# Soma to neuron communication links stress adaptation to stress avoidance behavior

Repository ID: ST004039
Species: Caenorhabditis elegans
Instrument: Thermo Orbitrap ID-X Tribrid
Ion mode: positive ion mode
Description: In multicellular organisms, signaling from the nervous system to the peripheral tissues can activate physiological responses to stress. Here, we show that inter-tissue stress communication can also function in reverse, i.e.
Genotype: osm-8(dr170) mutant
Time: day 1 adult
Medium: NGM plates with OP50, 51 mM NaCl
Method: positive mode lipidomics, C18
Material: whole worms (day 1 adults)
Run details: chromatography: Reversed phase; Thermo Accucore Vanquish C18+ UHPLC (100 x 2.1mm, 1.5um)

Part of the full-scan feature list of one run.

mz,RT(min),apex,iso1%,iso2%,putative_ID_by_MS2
844.653,14.08,1.9e6,49,15,
1449.047,14.16,1.6e6,82,49,
726.543,14.16,1.1e6,55,-,C41H77NO7P+
708.511,14.18,3.7e7,53,12,
685.435,14.18,5.1e6,47,12,
722.510,14.18,4.7e6,-,-,
663.417,14.18,1.2e6,-,-,
680.480,14.21,2.3e8,46,11,
768.553,14.21,6.2e6,50,11,
736.543,14.21,5.7e6,58,15,
780.569,14.21,2.9e6,46,-,
1383.953,14.21,2.7e6,84,50,
1368.942,14.21,1.9e6,91,-,
1347.882,14.21,1.5e6,84,44,
794.585,14.21,1.4e6,51,-,
722.527,14.21,1.1e6,66,29,
663.454,14.24,2.2e8,44,10,
1342.926,14.24,6.8e7,98,47,
750.558,14.24,6.2e7,52,23,
764.574,14.24,3.8e7,52,15,
706.496,14.24,3.6e7,49,-,
1370.957,14.24,2.4e7,93,44,
1413.004,14.24,1.6e7,101,52,
800.616,14.24,9.4e6,53,16,C45H86NO8P [M+H]+
1427.020,14.24,5.5e6,96,47,
1398.989,14.24,2.2e6,110,58,
734.527,14.24,2.1e6,45,-,
680.518,14.24,1.6e6,-,-,
680.510,14.24,1.5e6,-,-,
720.511,14.24,1.3e6,-,-,
1325.901,14.24,1.1e6,91,60,
775.632,14.26,1.7e7,54,12,
721.506,14.26,9.1e6,-,-,
718.538,14.29,4.8e6,42,10,C39H77NO8P+
770.570,14.29,1.5e6,57,-,C43H81NO8P+
723.513,14.29,1.4e6,-,-,
774.600,14.34,4.7e6,-,-,
686.629,14.36,6.9e6,44,11,
641.571,14.36,6.6e6,42,10,C39H77O6+
658.598,14.36,2.0e6,38,12,
663.553,14.36,1.7e6,40,-,
699.624,14.39,1.8e6,44,12,
782.570,14.41,1.3e6,49,14,
658.540,14.44,3.0e6,44,10,C41H72NO5+
812.616,14.47,1.9e6,49,14,PC 38:3; C46H86NO8P [M+H]+
726.543,14.47,1.1e6,48,-,C41H77NO7P+
744.553,14.52,7.9e6,46,12,
706.538,14.54,1.3e6,47,13,PE 33:0; C38H76NO8P [M+H]+
732.554,14.59,8.6e6,46,11,PE 35:1; C40H78NO8P [M+H]+
807.658,14.59,4.9e6,49,13,C44H92N2O8P+
805.606,14.59,1.1e6,47,13,
436.342,14.62,1.3e6,-,-,C26H46NO4+
752.558,14.69,2.4e6,49,11,
800.616,14.74,1.0e8,51,13,C45H86NO8P [M+H]+
774.600,14.74,6.7e6,50,12,
822.598,14.74,4.4e6,46,12,C45H86NNaO8P+
858.669,14.74,3.8e6,53,16,
716.559,14.87,1.5e6,48,13,C40H79NO7P+
672.577,14.92,6.2e6,46,11,C39H78NO7+
700.608,14.92,5.9e6,49,12,C41H82NO7+
713.604,14.92,2.2e6,46,12,
677.532,14.92,1.2e6,44,-,C39H74NaO7+
742.655,14.92,1.1e6,46,-,
732.554,14.95,4.3e6,46,12,PE 35:1; C40H78NO8P [M+H]+
790.595,14.95,2.2e6,43,10,
794.569,14.95,1.7e6,52,-,PE 40:5; C45H80NO8P [M+H]+
835.653,14.95,1.1e6,50,14,
728.559,15.00,4.3e6,47,13,C41H78NO7P [M+H]+
759.637,15.05,3.5e6,50,11,SM 38:1;O2; C43H87N2O6P [M+H]+
770.569,15.05,3.3e6,48,13,PE 38:3; C43H80NO8P [M+H]+
754.574,15.05,1.8e6,50,12,C43H81NO7P+
826.632,15.07,3.7e6,52,14,C47H88NO8P [M+H]+
702.543,15.10,1.8e6,47,10,C39H77NO7P+
752.558,15.18,4.3e6,48,-,
742.574,15.20,3.4e6,48,14,
772.624,15.23,2.3e6,46,11,PC O-36:2; C44H86NO7P [M+H]+
730.574,15.25,4.9e6,50,10,
789.647,15.28,4.2e7,50,14,
758.569,15.28,1.7e7,48,11,
814.632,15.28,4.9e6,47,14,PC 38:2; C46H88NO8P [M+H]+
732.554,15.30,9.2e6,43,12,PE 35:1; C40H78NO8P [M+H]+
762.600,15.30,1.2e6,49,13,C42H84NO8P [M+H]+
788.616,15.33,1.8e7,47,12,PC 36:1; C44H86NO8P [M+H]+
846.669,15.33,1.4e6,55,12,
704.559,15.40,5.4e6,45,11,C39H79NO7P+
728.559,15.45,1.6e7,46,-,C41H79NO7P+
804.656,15.51,2.5e6,51,13,C45H90NO10+
754.574,15.51,2.0e6,51,-,C43H81NO7P+
690.543,15.53,1.4e6,43,10,C38H76NO7P [M+H]+
821.674,15.53,1.1e6,52,15,C45H94N2O8P+
815.635,15.61,1.8e6,-,-,
747.601,15.63,1.3e6,48,11,C41H83N2O7P [M+H]+
672.556,15.71,2.0e6,50,11,
772.585,15.73,1.8e6,46,12,C43H83NO8P+
730.574,15.76,2.7e7,44,10,
1460.141,15.76,1.2e6,93,-,
692.559,15.78,1.5e6,48,10,C38H79NO7P+
1476.136,15.78,1.2e6,91,40,
746.569,15.81,1.9e7,45,11,
802.632,15.81,1.1e6,-,-,PC 37:1; C45H88NO8P [M+H]+
716.559,15.84,4.9e6,47,9,C40H78NO7P [M+H]+
803.663,15.84,1.5e6,52,-,
754.574,15.86,5.9e6,48,13,C43H81NO7P+
776.616,15.86,2.0e6,50,14,PC 35:0; C43H86NO8P [M+H]+
814.631,15.91,2.4e7,49,14,C46H88NO8P [M+H]+
836.613,15.91,1.3e6,49,13,
872.685,15.91,1.3e6,52,16,
773.652,15.94,2.5e7,48,13,C44H90N2O6P+
795.635,15.94,1.3e6,51,11,
714.624,15.99,1.3e6,45,-,C42H84NO7+
744.590,16.04,1.4e6,48,-,
786.645,16.09,1.4e7,53,15,C45H88NO9+
808.627,16.09,1.0e6,52,15,
803.663,16.11,8.3e6,50,13,
718.575,16.11,5.9e6,48,13,C40H81NO7P+
714.660,16.11,3.6e6,51,16,
669.603,16.11,3.3e6,48,12,C41H81O6+
742.574,16.11,2.8e6,50,-,C42H81NO7P+
727.656,16.11,1.9e6,46,12,
768.634,16.11,1.4e6,47,15,C45H85NO8 [M+H]+
686.629,16.11,1.3e6,40,-,C41H84NO6+
716.558,16.14,8.5e6,45,-,C40H79NO7P+
756.590,16.16,3.6e6,51,13,C43H82NO7P [M+H]+
660.556,16.22,6.0e6,46,11,C41H70O5 [M+NH4]+
688.587,16.22,1.3e6,49,13,
665.511,16.22,1.2e6,47,-,
731.606,16.24,2.5e6,48,12,C41H84N2O6P+
760.585,16.27,1.2e6,43,12,PE 37:1; C42H82NO8P [M+H]+
835.689,16.32,5.1e6,53,15,C46H96N2O8P+
772.585,16.32,3.9e6,54,15,PE 38:2; C43H82NO8P [M+H]+
744.590,16.34,2.6e7,46,12,
605.584,16.34,5.7e6,37,9,
828.647,16.34,3.1e6,52,15,C47H91NO8P+
679.430,16.34,2.5e6,49,-,
724.488,16.34,1.7e6,46,-,
610.540,16.34,1.5e6,39,9,
1488.172,16.34,1.1e6,92,-,
802.631,16.37,6.8e6,49,13,C45H89NO8P+
774.636,16.37,4.5e6,50,14,PC O-36:1; C44H88NO7P [M+H]+
1462.157,16.37,1.0e6,98,51,
718.574,16.39,1.8e7,44,11,C40H81NO7P+
756.590,16.49,2.5e6,48,13,C43H83NO7P+
700.608,16.52,6.0e6,47,13,C41H82NO7+
728.640,16.52,4.6e6,48,12,
741.635,16.52,2.2e6,50,12,
760.585,16.52,1.5e6,-,-,PE 37:1; C42H82NO8P [M+H]+
775.668,16.55,1.8e6,56,15,SM 39:0;O2; C44H91N2O6P [M+H]+
730.574,16.57,8.3e7,45,11,C41H81NO7P+
817.679,16.57,7.9e6,52,-,
1460.141,16.57,6.3e6,92,45,
610.577,16.57,3.9e6,42,8,C38H76NO4+
752.556,16.57,1.9e6,50,12,
592.566,16.57,1.8e6,43,-,
525.488,16.60,2.1e6,37,-,C33H65O4+
542.514,16.60,1.5e6,33,-,C33H68NO4+
758.221,16.62,2.3e6,71,51,
570.545,16.62,2.1e6,34,-,
624.556,16.65,1.2e6,44,9,DG 35:2; C38H70O5 [M+NH4]+
642.603,16.67,6.2e6,44,8,C39H80NO5+
787.668,16.67,2.9e6,52,12,
758.606,16.70,2.7e6,49,12,
760.585,16.77,5.2e6,48,13,PE 37:1; C42H82NO8P [M+H]+
800.661,16.77,2.7e6,51,14,
756.590,16.77,1.9e6,51,-,C43H83NO7P+
732.590,16.80,7.4e7,45,11,
1464.172,16.80,5.4e6,91,50,
754.571,16.80,1.5e6,44,-,
817.678,16.82,2.0e7,53,15,
816.647,16.82,1.8e6,52,14,C46H90NO8P [M+H]+
786.600,16.90,1.2e6,46,11,C44H85NO8P+
832.687,16.95,3.0e6,52,16,C47H93NO10 [M+H]+
849.705,16.98,1.1e6,50,13,C47H98N2O8P+
718.574,16.98,1.0e6,47,10,C40H80NO7P [M+H]+
758.605,17.00,4.2e6,49,12,C43H85NO7P+
572.525,17.00,1.3e6,45,-,C34H70NO5+
638.572,17.03,2.0e6,47,9,DG 36:2; C39H72O5 [M+NH4]+
1059.647,17.08,2.1e6,69,27,
801.684,17.10,1.2e6,49,-,
774.600,17.15,4.8e6,49,13,PE 38:1; C43H84NO8P [M+H]+
814.677,17.15,2.3e6,56,-,C47H92NO9+
744.590,17.18,5.7e6,46,-,C42H82NO7P [M+H]+
720.590,17.18,1.5e6,45,12,C40H83NO7P+
594.582,17.18,1.2e6,51,-,
624.592,17.20,2.9e7,43,8,C39H77NO4 [M+H]+
606.582,17.20,1.2e7,44,11,C39H76NO3+
646.574,17.20,2.7e6,47,10,
831.695,17.20,2.2e6,53,-,
669.650,17.20,1.5e6,44,-,
742.655,17.23,5.4e6,51,13,C44H88NO7+
770.687,17.23,3.4e6,52,16,
801.684,17.31,2.4e6,52,15,
656.619,17.31,1.3e6,43,-,C40H82NO5+
697.634,17.33,3.1e6,48,11,C43H85O6+
740.676,17.33,1.0e6,54,-,
742.692,17.36,4.0e6,51,15,C45H92NO6+
794.608,17.36,1.7e6,64,17,
714.661,17.36,1.4e6,54,12,C43H88NO6+
755.687,17.36,1.4e6,44,14,
814.676,17.38,1.0e7,53,17,C47H92NO9+
746.606,17.38,5.1e6,50,13,C42H85NO7P+
